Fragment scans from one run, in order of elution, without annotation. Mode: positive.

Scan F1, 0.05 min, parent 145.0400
(84.9596, 125), (97.0074, 113), (121.9663, 142), (122.0191, 999)

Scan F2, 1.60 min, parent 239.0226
(57.0082, 51), (57.2848, 41), (69.1836, 50), (76.4629, 47), (221.0129, 284), (239.0224, 999)

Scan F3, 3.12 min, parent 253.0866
(162.0651, 126), (189.0885, 999), (253.0867, 903)

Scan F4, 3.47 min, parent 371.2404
(56.9388, 24), (85.0283, 75), (86.0971, 39), (147.1169, 66), (160.8436, 35), (193.1222, 36), (371.2419, 999)

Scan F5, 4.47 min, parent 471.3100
(78.0726, 49), (81.0698, 81), (85.0285, 106), (91.9103, 89), (95.0855, 69), (101.8581, 56), (107.0851, 93), (144.9103, 54), (161.1327, 56), (241.7690, 57), (262.8879, 56), (283.0139, 62), (285.1258, 119), (390.9257, 62), (471.3069, 999)

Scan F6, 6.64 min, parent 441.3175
(51.9637, 29), (115.0363, 468), (126.9100, 41), (406.2249, 54), (441.3178, 999)

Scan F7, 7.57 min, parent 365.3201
(74.9066, 60), (81.0701, 110), (95.0854, 107), (107.0854, 72), (109.1014, 72), (119.0858, 68), (131.9119, 53), (133.1009, 119), (136.0000, 52), (145.1010, 84), (149.1326, 76), (159.1165, 115), (161.1326, 87), (163.1485, 83), (173.1327, 62), (175.1488, 62), (177.1642, 97), (184.8038, 61), (201.1636, 102), (215.1794, 87), (227.1811, 70), (263.2000, 198), (365.3204, 999)

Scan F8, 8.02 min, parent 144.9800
(62.9294, 198), (103.9555, 142), (121.9660, 999)

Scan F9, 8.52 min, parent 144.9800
(62.9294, 205), (103.9555, 142), (121.9660, 999)

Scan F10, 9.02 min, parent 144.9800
(62.9294, 187), (103.9555, 148), (121.9661, 999)

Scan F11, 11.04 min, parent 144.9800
(62.9294, 165), (103.9555, 159), (121.9660, 999)

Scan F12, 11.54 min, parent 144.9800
(62.9294, 204), (103.9556, 142), (121.9660, 999), (144.9821, 47)

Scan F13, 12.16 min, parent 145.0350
(62.9294, 120), (84.9597, 109), (97.0076, 87), (103.9555, 87), (121.9661, 580), (122.0191, 999), (140.0296, 59)

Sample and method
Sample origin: Mus musculus
MS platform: Q Exactive
Study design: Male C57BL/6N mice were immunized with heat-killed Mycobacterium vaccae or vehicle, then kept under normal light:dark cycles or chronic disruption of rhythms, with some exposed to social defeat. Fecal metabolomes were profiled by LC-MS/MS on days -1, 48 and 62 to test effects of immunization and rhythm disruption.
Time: day -1
Treatment: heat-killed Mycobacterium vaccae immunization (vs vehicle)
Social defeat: SD
Method: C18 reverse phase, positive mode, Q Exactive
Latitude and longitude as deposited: 40.10 N, 107.25 W
Strain: C57BL/6N
Setting: normal light:dark cycle
Material: feces
Title: ONR Primary - Stool
Tags: GNPS, stool, sleep, metabolomics
